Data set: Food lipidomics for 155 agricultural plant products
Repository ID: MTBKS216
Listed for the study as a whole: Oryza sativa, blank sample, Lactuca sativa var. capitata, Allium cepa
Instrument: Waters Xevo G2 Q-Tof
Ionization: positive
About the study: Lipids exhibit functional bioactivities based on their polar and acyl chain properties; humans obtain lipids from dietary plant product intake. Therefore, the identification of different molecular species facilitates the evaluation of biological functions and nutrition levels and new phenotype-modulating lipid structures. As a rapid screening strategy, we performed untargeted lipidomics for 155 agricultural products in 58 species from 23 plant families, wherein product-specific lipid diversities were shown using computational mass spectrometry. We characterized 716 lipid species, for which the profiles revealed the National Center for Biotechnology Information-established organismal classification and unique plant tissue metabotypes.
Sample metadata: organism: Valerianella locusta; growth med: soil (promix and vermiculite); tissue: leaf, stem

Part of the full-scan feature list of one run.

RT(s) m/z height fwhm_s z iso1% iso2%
488 757.563 2.9e2 9 - - -
488 781.562 2.8e2 11 - - -
489 824.729 8.7e2 6 - - -
489 1025.893 5.6e2 3 - - -
489 809.532 3.1e2 5 - - -
489 852.711 7.4e2 6 - - -
489 873.594 5.6e2 17 - - -
489 685.661 5.2e2 4 - - -
489 892.538 5.1e2 5 - - -
489 535.416 4.2e2 7 - - -
489 1066.960 2.9e2 6 - - -
489 814.619 2.7e2 6 - - -
490 1022.898 1.4e3 6 1 81 28
490 851.719 1.4e3 5 1 51 -
490 889.800 7.9e2 6 - - -
490 867.688 5.7e2 5 - - -
490 917.795 4.3e2 5 - - -
490 916.783 3.7e2 4 - - -
490 708.676 2.9e2 5 - - -
491 1023.876 1.2e3 4 - - -
491 988.852 5.7e2 4 - - -
491 338.337 5.6e2 9 - - -
491 962.851 5.4e2 5 - - -
491 946.797 3.3e2 8 - - -
492 778.533 8.5e2 7 - - -
492 915.821 7.7e2 5 - - -
492 759.564 4.7e2 7 - - -
492 976.856 3.6e2 8 - - -
493 893.695 1.1e3 6 - - -
493 989.855 7.0e2 6 - - -
493 1002.858 4.2e2 8 - - -
493 171.146 3.3e2 6 - - -
494 988.866 1.1e3 6 - - -
494 779.524 2.7e2 6 - - -
495 780.532 5.8e2 6 - - -
496 566.631 5.0e2 8 - - -
496 902.816 3.6e2 8 - - -
496 836.768 3.6e2 6 - - -
496 241.195 2.8e2 8 - - -
497 796.733 1.6e3 7 1 60 -
497 756.550 6.0e2 9 - - -
497 149.935 5.0e2 6 - - -
497 772.722 4.6e2 9 - - -
497 714.510 3.8e2 4 - - -
497 903.607 3.6e2 6 - - -
498 784.540 7.3e2 5 - - -
498 688.482 3.3e2 4 - - -
498 207.162 3.3e2 18 - - -
498 279.165 2.8e2 11 - - -
498 796.742 1.6e3 7 1 60 -
498 391.286 1.4e3 13 - - -
498 673.629 1.3e3 5 - - -
498 901.800 9.7e2 5 1 33 -
498 1014.887 8.7e2 3 - - -
498 322.268 7.7e2 8 - - -
498 784.574 5.0e2 6 - - -
498 772.712 4.6e2 9 - - -
498 924.762 4.4e2 5 - - -
498 895.509 3.7e2 4 - - -
498 1017.846 3.2e2 8 - - -
499 925.781 6.9e2 7 - - -
499 713.654 5.4e2 2 1 37 -
499 919.729 3.0e2 9 - - -
499 861.757 1.1e3 10 - - -
499 778.530 3.9e2 7 - - -
499 809.554 3.3e2 2 - - -
500 784.517 8.1e2 2 - - -
500 147.932 6.6e2 2 - - -
500 919.707 5.9e2 5 - - -
500 149.927 4.8e2 6 - - -
500 784.554 1.2e3 8 - - -
500 690.507 8.1e2 7 - - -
500 129.103 4.8e2 7 - - -
500 171.147 3.0e2 5 - - -
501 785.545 4.9e2 6 - - -
501 783.581 3.9e2 5 - - -
501 903.754 6.9e2 4 - - -
501 863.791 6.0e2 5 - - -
501 902.594 5.9e2 3 - - -
501 927.783 3.8e2 4 - - -
501 892.535 3.3e2 5 - - -
501 811.774 2.8e2 4 - - -
502 606.623 1.6e3 3 - - -
502 926.827 5.0e2 4 - - -
502 424.791 4.7e2 4 2 27 -
502 810.732 4.6e2 5 - - -
502 941.816 4.4e2 4 - - -
502 784.536 6.1e2 2 - - -
502 904.610 5.8e2 3 - - -
502 890.061 4.6e2 4 - - -
502 111.094 4.1e2 4 - - -
502 778.551 3.3e2 3 - - -
502 568.595 2.9e2 2 - - -
503 392.777 2.7e2 1 - - -
503 853.750 1.2e3 7 1 68 -
503 149.931 1.1e3 6 - - -
503 756.554 7.9e2 11 - - -
503 894.555 5.6e2 6 - - -
503 903.605 5.6e2 3 - - -
503 714.494 5.0e2 2 - - -
503 954.845 3.6e2 4 - - -
503 562.536 2.8e2 5 - - -
503 926.809 9.3e2 6 - - -
503 427.368 8.0e2 2 - - -
503 901.588 6.7e2 2 - - -
503 966.808 4.1e2 4 - - -
503 589.612 3.4e2 3 - - -
503 409.385 3.3e2 3 - - -
503 873.600 2.8e2 5 - - -
503 825.748 2.7e2 2 - - -
504 1203.332 6.2e2 4 - - -
504 810.754 5.8e2 2 - - -
504 914.808 5.6e2 2 - - -
504 1202.344 5.2e2 2 - - -
504 892.755 4.0e2 1 - - -
504 815.759 3.6e2 4 - - -
504 827.739 3.1e2 2 - - -
504 825.727 8.4e2 1 - - -
504 995.857 6.2e2 4 - - -
504 190.959 5.0e2 3 - - -
504 1036.849 4.5e2 2 - - -
504 941.823 3.6e2 1 - - -
504 757.547 2.6e2 3 - - -
504 758.562 6.9e2 2 - - -
504 338.338 4.6e2 4 - - -
504 901.610 3.8e2 2 - - -
504 864.782 2.7e2 2 - - -
504 149.024 8.4e2 6 - - -
504 890.039 5.8e2 6 - - -
504 758.540 3.6e2 4 - - -
504 780.548 3.5e2 3 - - -
504 767.649 3.5e2 3 - - -
504 268.224 2.9e2 2 - - -
504 835.726 2.8e2 4 - - -
504 697.482 2.7e2 3 - - -
505 822.733 1.3e3 3 1 38 -
505 860.773 1.2e3 3 - - -
505 147.931 9.1e2 4 - - -
505 1204.336 4.8e2 3 - - -
505 279.162 4.6e2 1 - - -
505 171.151 4.6e2 10 - - -
505 130.048 3.4e2 3 - - -
505 835.749 3.1e2 4 - - -
505 836.770 3.1e2 4 - - -
505 188.958 7.8e2 2 - - -
505 894.525 4.9e2 10 - - -
505 784.570 4.9e2 3 - - -
505 167.032 3.0e2 2 - - -
505 912.806 1.3e3 4 - - -
505 766.640 1.3e3 4 - - -
505 861.762 6.5e2 2 - - -
505 1203.359 5.3e2 2 - - -
505 782.563 5.1e2 7 - - -
505 872.770 4.0e2 3 - - -
505 810.751 1.3e3 3 - - -
505 690.501 1.1e3 4 - - -
505 892.534 5.1e2 2 - - -
505 885.561 2.8e2 6 - - -
506 664.600 8.6e2 7 - - -
506 714.504 8.1e2 3 - - -
506 894.569 3.1e2 5 - - -
506 1205.342 2.9e2 3 - - -
507 397.384 1.1e3 6 - - -
507 784.543 5.2e2 8 - - -
507 892.789 4.1e2 7 - - -
507 568.416 3.1e2 3 - - -
508 890.805 1.1e3 6 1 58 -
508 938.809 6.2e2 4 - - -
508 811.759 5.6e2 9 - - -
508 688.484 3.7e2 5 - - -
508 716.521 3.5e2 7 - - -
508 782.582 3.1e2 7 - - -
508 989.805 2.7e2 5 - - -
509 853.724 9.7e2 8 1 86 24
509 929.793 5.6e2 5 - - -
509 608.637 4.5e2 5 - - -
509 894.543 3.9e2 4 - - -
509 1016.826 3.8e2 6 - - -
509 1143.373 2.6e2 4 - - -
509 965.832 9.4e2 3 - - -
509 966.826 9.2e2 7 1 55 -
509 149.935 8.9e2 6 - - -
509 1055.812 8.0e2 5 1 50 -
509 190.958 5.3e2 10 - - -
509 398.383 3.1e2 5 - - -
510 877.795 8.1e2 7 - - -
510 758.586 3.1e2 6 - - -
510 1375.992 2.7e2 3 - - -
510 910.789 2.6e2 4 - - -
511 915.806 1.6e3 5 - - -
511 916.821 1.4e3 3 - - -
511 810.762 8.9e2 5 1 70 -
511 927.817 6.6e2 6 - - -
511 880.742 6.3e2 4 - - -
511 1007.864 4.3e2 4 1 80 -
511 877.808 3.8e2 8 - - -
511 690.510 8.6e2 4 - - -
511 1420.027 3.0e2 5 - - -
511 929.731 2.9e2 4 - - -
511 778.541 2.6e2 5 - - -
